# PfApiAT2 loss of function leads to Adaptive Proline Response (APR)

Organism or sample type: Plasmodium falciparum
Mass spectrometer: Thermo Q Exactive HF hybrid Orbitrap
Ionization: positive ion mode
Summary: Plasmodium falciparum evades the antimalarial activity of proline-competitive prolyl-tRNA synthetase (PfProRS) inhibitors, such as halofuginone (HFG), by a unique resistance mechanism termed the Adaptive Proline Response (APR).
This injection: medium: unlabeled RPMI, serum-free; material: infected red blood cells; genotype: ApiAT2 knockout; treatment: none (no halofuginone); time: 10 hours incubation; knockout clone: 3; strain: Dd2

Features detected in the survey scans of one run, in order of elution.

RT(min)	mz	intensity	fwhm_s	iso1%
6.42	125.107	2.7e5	2	-
6.42	146.154	9.1e5	21	-
6.42	310.036	2.9e5	21	-
6.42	142.122	2.4e5	19	-
6.43	101.071	1.2e6	5	-
6.43	102.128	9.0e5	8	-
6.43	667.478	2.2e5	3	77
6.44	248.200	5.7e5	6	-
6.44	476.306	4.4e5	5	26
6.45	214.098	2.5e5	19	-
6.46	703.506	2.6e5	3	-
6.46	101.071	1.5e6	2	-
6.46	186.213	6.5e5	6	-
6.48	171.149	7.6e5	9	11
6.48	285.289	3.2e5	4	-
6.48	102.128	9.3e5	1	-
6.48	125.107	4.1e5	7	-
6.48	187.218	2.9e5	7	-
6.48	111.092	2.7e5	19	-
6.49	369.084	7.8e5	18	-
6.50	102.128	9.3e5	6	-
6.50	118.086	4.3e5	21	-
6.50	156.138	4.2e5	8	-
6.50	146.980	8.3e5	2	-
6.50	122.097	2.1e5	12	-
6.51	181.026	3.7e5	3	-
6.52	165.113	1.4e6	19	-
6.52	146.165	5.9e5	17	-
6.52	186.213	5.7e5	5	-
6.52	186.232	3.6e5	5	-
6.52	118.065	7.7e5	39	-
6.52	453.343	6.2e5	4	26
6.52	475.325	5.2e5	3	31
6.52	158.154	3.9e5	42	11
6.53	83.060	1.3e6	4	-
6.53	108.081	8.6e5	7	-
6.53	247.166	4.1e5	31	-
6.53	116.107	3.5e5	15	-
6.53	187.218	3.0e5	2	-
6.54	186.214	5.1e5	7	-
6.54	87.055	3.9e5	7	-
6.54	409.409	2.2e5	3	21
6.56	141.958	8.8e5	1	-
6.56	407.412	7.0e5	3	-
6.56	780.632	6.2e5	4	53
6.56	104.107	6.0e5	1	-
6.56	131.930	4.0e5	2	-
6.56	794.647	2.7e5	3	36
6.56	239.106	2.4e5	2	-
6.56	334.302	2.2e5	4	-
6.56	792.588	5.4e5	5	66
6.57	92.956	3.9e5	1	-
6.57	795.607	6.5e5	6	-
6.57	90.177	4.3e5	1	-
6.57	92.732	3.1e5	3	-
6.57	768.631	2.1e5	4	-
6.59	754.616	4.6e5	3	54
6.59	92.954	3.0e5	1	-
6.59	90.065	1.5e6	4	-
6.59	182.985	1.2e6	2	-
6.59	164.092	9.9e5	4	7
6.59	89.841	8.9e5	2	-
6.59	92.956	8.6e5	2	-
6.59	141.958	8.6e5	2	-
6.59	90.177	6.9e5	3	-
6.59	90.064	5.4e5	4	-
6.59	104.107	5.2e5	2	-
6.59	172.956	4.4e5	2	-
6.59	93.068	4.0e5	3	-
6.59	159.969	3.4e5	2	-
6.59	184.985	3.2e5	2	-
6.59	223.988	3.0e5	7	-
6.59	89.840	2.9e5	1	-
6.59	764.558	2.5e5	3	54
6.59	90.175	2.2e5	3	-
6.60	244.075	2.1e5	3	-
6.60	214.081	3.0e5	6	-
6.60	90.289	3.6e5	2	-
6.61	794.604	1.3e6	6	-
6.61	796.619	1.3e6	3	52
6.61	89.841	1.2e6	3	-
6.61	102.128	9.6e5	2	-
6.61	772.619	6.6e5	3	57
6.61	89.953	5.4e5	4	-
6.61	276.101	4.1e5	5	26
6.61	89.618	3.3e5	3	-
6.61	778.572	3.2e5	2	34
6.62	796.582	1.4e6	3	44
6.62	86.951	8.5e5	1	-
6.62	770.602	6.0e5	4	48
6.62	794.567	5.3e5	3	55
6.62	90.289	5.3e5	2	-
6.62	83.060	4.9e5	3	-
6.62	752.556	4.0e5	3	51
6.62	90.401	2.4e5	3	-
6.62	87.175	2.7e5	2	-
6.63	87.397	4.5e5	1	-
6.63	86.951	8.8e5	2	8
6.63	87.062	4.1e5	3	-
6.64	102.128	1.1e6	3	-
6.64	140.143	9.1e5	5	-
6.64	758.603	3.8e5	3	65
6.64	86.949	2.9e5	3	-
6.64	87.846	5.4e5	1	-
6.64	74.096	1.6e6	3	-
6.64	87.510	1.2e6	2	-
6.64	101.071	9.5e5	1	-
6.64	798.597	7.8e5	4	50
6.64	188.070	7.6e5	3	-
6.64	205.097	6.4e5	4	15
6.64	141.958	3.6e5	1	-
6.64	86.727	2.3e5	2	-
6.65	742.573	1.3e6	3	42
6.65	792.626	5.1e5	4	-
6.65	740.557	2.2e5	4	-
6.66	101.071	6.1e5	5	-
6.66	87.510	1.6e6	3	-
6.66	87.398	1.3e6	5	-
6.66	87.733	1.2e6	4	-
6.66	84.619	6.1e5	1	-
6.66	84.507	4.8e5	2	-
6.66	197.152	3.8e5	4	-
6.66	87.173	2.7e5	3	-
6.66	196.648	2.1e5	3	-
6.67	87.175	9.8e5	4	-
6.67	87.286	4.5e5	4	-
6.68	730.572	1.3e6	3	57
6.69	84.283	1.2e6	4	-
6.69	84.283	4.9e5	2	-
6.69	86.065	4.6e5	4	-
6.69	728.557	3.0e5	3	-
6.70	84.731	7.2e5	3	-
6.70	770.566	4.6e5	6	65
6.70	798.562	2.2e5	2	-
6.71	761.557	1.1e6	2	-
6.71	190.144	6.1e5	4	-
6.71	716.557	4.8e5	4	-
6.71	190.395	3.1e5	4	-
6.72	231.116	4.9e5	133	-
6.73	74.096	1.0e6	3	-
6.74	746.604	1.5e6	3	46
6.74	81.616	9.7e5	1	-
6.74	84.732	6.6e5	3	-
6.74	414.357	4.8e5	3	-
6.74	82.951	4.7e5	3	-
6.74	424.341	4.2e5	3	33
6.74	84.060	3.7e5	4	-
6.74	84.843	3.1e5	4	-
6.74	83.062	2.1e5	3	-
6.75	81.728	1.3e6	3	-
6.75	81.393	1.2e6	2	-
6.75	768.548	3.6e5	2	-
6.75	749.621	2.6e5	3	-
6.76	754.533	1.0e6	3	68
6.76	81.392	4.5e5	2	-
6.76	769.553	3.2e5	3	-
6.76	690.541	2.4e5	3	42
6.76	791.598	2.3e5	2	66
6.76	101.071	1.0e6	2	-
6.77	718.573	4.2e5	6	-
6.77	183.640	3.1e5	3	-
6.77	214.099	2.1e5	17	-
6.77	793.615	6.4e5	4	51
6.77	81.840	4.3e5	3	-
6.77	87.055	2.3e5	4	-
6.77	164.091	1.1e6	4	-
6.77	718.537	1.1e6	3	53
6.77	774.561	4.5e5	4	44
6.77	80.060	3.3e5	2	-
6.77	617.179	2.5e5	3	-
6.77	735.659	2.4e5	3	-
6.77	757.050	2.3e5	3	-
6.78	720.588	1.1e6	3	44
6.78	616.176	3.5e5	6	-
6.78	742.535	4.8e5	4	48
6.79	728.520	9.6e5	4	41
6.79	704.521	1.2e6	3	44
6.79	128.131	5.4e5	2	-
6.79	163.053	3.4e5	5	-
6.80	78.503	3.6e5	3	-
6.80	83.060	4.7e5	5	-
6.80	214.079	3.1e5	34	-
6.81	371.326	1.1e6	3	23
6.81	118.086	4.0e5	17	6
6.81	130.050	3.7e5	5	-
6.81	127.125	3.1e5	1	-
6.81	184.170	2.1e5	7	14
6.81	72.081	2.1e5	7	-
6.82	285.334	4.9e5	31	-
6.82	131.162	4.6e5	8	-
6.82	288.289	4.0e5	15	-
6.82	104.107	3.9e5	7	-
6.82	186.213	3.8e5	3	-
6.82	407.412	3.3e5	3	22
6.82	184.986	2.8e5	2	-
6.82	258.279	2.6e5	17	-
6.82	386.326	2.5e5	3	-
6.82	144.982	6.5e5	3	-
6.82	87.055	4.2e5	3	-
6.82	182.985	3.4e5	2	-
6.82	141.958	3.0e5	3	-
6.83	138.127	8.7e5	1	-
6.83	72.081	2.5e5	1	-
6.83	692.520	2.5e5	4	48
6.84	125.090	3.7e5	6	-
6.84	776.577	2.6e5	8	55
6.85	678.505	6.9e5	3	44
6.85	369.084	5.6e5	7	-
6.85	301.284	4.1e5	5	21
6.85	72.081	3.4e5	2	-
6.85	310.036	2.2e5	13	-
6.86	166.086	1.2e6	4	10
6.86	120.081	5.6e5	4	-
6.88	218.100	1.4e6	3	8
6.88	196.118	3.6e5	4	-
6.88	157.110	3.0e5	3	15
6.88	83.060	6.7e5	5	-
6.89	72.081	2.9e5	2	-
6.89	214.100	2.4e5	14	-
6.89	564.358	3.3e5	4	29
6.90	83.060	7.1e5	1	-
6.90	87.055	5.0e5	7	-
6.90	186.229	3.2e5	13	-
6.90	372.310	3.1e5	3	24
6.91	116.107	3.0e5	5	-
6.91	75.100	3.0e5	9	-
6.92	186.230	3.9e5	12	-
6.93	131.162	4.8e5	10	-
6.94	129.139	1.6e6	11	-
6.94	83.060	9.6e5	9	-
6.94	230.140	4.9e5	9	-
6.94	72.081	4.4e5	2	-
6.94	121.101	2.1e5	4	-
6.94	163.133	1.1e6	29	-
6.94	144.982	8.1e5	5	-
6.94	80.948	2.8e5	14	-
6.94	164.092	2.7e5	10	-
6.95	112.112	3.0e5	10	13
6.95	165.054	2.7e5	4	-
6.96	182.081	8.2e5	4	12
6.97	72.081	4.1e5	4	-
6.98	343.295	1.5e6	3	-
6.98	158.154	5.5e5	7	-
6.98	247.166	4.0e5	30	15
6.98	566.427	3.2e5	4	38
6.99	704.484	3.9e5	5	30
6.99	147.168	9.7e5	12	-
6.99	588.409	3.4e5	4	37
7.00	186.213	3.8e5	5	-
7.00	344.298	3.2e5	3	-
7.00	365.277	3.0e5	4	-
7.01	186.214	4.1e5	6	-
7.01	144.982	8.5e5	3	-
7.01	292.132	6.1e5	5	15
7.02	90.977	3.8e5	11	-
7.04	86.096	2.7e5	2	-
7.05	246.090	3.3e5	5	-
7.05	87.055	3.0e5	2	-
7.05	182.985	2.2e5	5	-
7.05	150.127	4.2e5	5	-
7.06	90.091	4.2e5	5	-
7.06	90.520	4.7e5	2	-
7.07	132.102	6.9e5	2	-
7.07	86.096	4.3e5	1	-
7.07	398.340	3.1e5	5	74
7.07	165.113	1.2e6	5	-
7.07	184.073	1.1e6	5	7
7.07	90.407	4.5e5	5	-
7.08	90.408	9.9e5	4	-
7.08	700.451	7.5e5	4	38
7.08	90.977	3.5e5	2	-
7.08	90.184	3.5e5	4	-
7.08	680.475	3.1e5	5	20
7.09	165.113	1.5e6	1	-
7.09	101.071	1.5e6	7	5
7.09	679.472	1.3e6	5	-
7.09	694.464	7.6e5	4	43
7.09	799.667	7.2e5	4	-
7.09	608.385	2.3e5	4	-
7.09	90.091	3.0e5	3	-
7.10	186.218	5.9e5	3	-
7.11	676.453	8.6e5	5	36
7.12	86.096	1.1e6	4	5
7.12	72.081	2.8e5	3	-
7.12	783.635	3.0e5	5	-
7.13	176.066	3.0e5	3	12
7.14	214.081	2.9e5	26	-
7.14	192.159	6.0e5	6	13
7.14	186.231	2.5e5	3	-
7.15	75.100	8.4e5	2	-
7.15	118.066	5.3e5	2	-
7.15	204.226	4.1e5	12	-
7.16	144.982	9.8e5	6	6
7.16	83.060	6.6e5	7	-
7.16	759.635	4.9e5	6	53
7.16	72.081	3.7e5	2	-
7.16	186.230	2.5e5	2	-
7.17	664.454	5.7e5	6	42
7.17	118.123	4.2e5	16	-
7.17	757.620	5.1e5	4	46
7.17	228.097	2.3e5	5	-
7.18	755.602	3.3e5	4	42
7.18	75.100	1.1e6	2	-
7.18	186.213	3.4e5	9	-
7.18	186.230	3.2e5	8	-
7.18	214.100	2.2e5	11	-
7.19	146.980	4.5e5	20	-
7.19	72.081	3.7e5	7	-
7.19	666.433	1.1e6	4	36
7.19	150.058	2.1e5	4	-
7.20	75.100	1.3e6	2	-
7.20	83.060	6.6e5	1	-
7.20	118.123	5.3e5	7	-
7.21	652.444	4.2e5	5	25
7.21	86.096	3.2e5	2	-
7.22	672.420	5.2e5	7	41
7.22	144.982	1.1e6	3	-
7.22	147.076	6.3e5	3	-
7.22	83.060	6.0e5	3	-
7.22	166.117	4.7e5	10	-
7.22	186.213	4.0e5	6	-
7.23	146.980	5.0e5	7	-
7.24	729.589	1.6e6	3	47
7.24	163.133	1.1e6	9	-
7.24	753.586	6.1e5	4	38
7.24	149.023	3.1e5	36	-
7.24	728.570	2.7e5	7	-
7.24	132.102	8.7e5	2	-
7.24	124.087	7.3e5	4	-
7.24	86.096	5.8e5	3	-
7.24	90.977	5.4e5	9	-
7.24	186.215	3.6e5	3	-
7.25	118.086	3.2e5	6	-
7.26	751.570	2.4e5	4	-
7.26	260.124	7.1e5	4	-
7.27	717.589	6.7e5	4	50
7.27	104.107	5.8e5	2	-
7.27	83.060	5.4e5	2	-
7.27	739.571	2.3e5	3	48
7.27	636.422	4.9e5	5	-
7.28	78.285	4.0e5	2	-
7.29	80.615	3.7e5	4	-
7.30	78.172	5.1e5	2	-
7.30	78.174	1.2e6	3	-
7.30	78.285	5.1e5	2	-
7.30	343.285	4.8e5	4	48
7.30	701.558	1.6e6	3	42
7.30	184.073	1.2e6	4	-
7.30	104.107	1.0e6	2	-
7.32	80.616	7.0e5	3	-
7.32	658.404	2.6e5	5	38
7.32	80.728	2.4e5	3	-
7.32	689.557	7.6e5	3	47
7.32	726.057	5.4e5	3	22
7.32	442.260	2.8e5	4	53
7.33	791.527	4.7e5	3	49
7.33	83.060	3.6e5	1	-
7.33	759.549	2.2e5	1	-
7.33	216.922	2.2e5	8	-
7.33	723.540	1.4e6	3	45
7.34	711.539	1.1e6	3	37
7.34	123.092	5.6e5	4	-
7.34	226.961	8.8e5	2	-
7.34	779.526	3.4e5	3	42
7.35	158.956	5.3e5	4	-
7.35	158.953	2.5e5	5	-
7.35	158.972	5.2e5	1	-
7.36	226.963	1.5e6	4	-
7.36	90.980	9.4e5	1	-
7.36	218.152	2.2e5	6	-
7.36	277.098	5.7e5	9	-
7.36	220.167	2.8e5	8	-
7.37	160.968	1.0e6	8	-
7.37	697.524	7.5e5	4	-
7.37	295.942	6.7e5	9	-
7.38	568.892	7.6e5	8	-
7.38	636.879	7.1e5	7	-
7.38	703.363	5.0e5	6	-
7.38	296.943	2.7e5	7	-
7.38	765.511	2.8e5	4	-
7.38	772.854	5.5e5	7	-
7.38	85.649	4.1e5	8	-
7.38	698.527	2.7e5	5	-
7.38	227.342	2.3e5	9	-
7.39	132.003	1.2e6	6	-
7.39	70.540	6.0e5	7	-
7.39	304.058	3.7e5	9	-
7.39	668.869	1.3e6	5	13
7.39	226.564	2.3e5	9	-
7.39	70.539	2.1e5	8	-
7.40	771.351	1.1e6	7	143
7.40	704.866	6.0e5	9	-
7.40	78.095	5.7e5	7	-
7.40	669.370	4.5e5	3	-
7.40	93.203	4.3e5	7	-
7.40	737.858	3.4e5	6	-
7.40	100.757	2.9e5	5	-
7.40	737.358	8.6e5	7	-
7.41	92.981	6.5e5	7	-
7.41	199.990	2.7e5	3	-
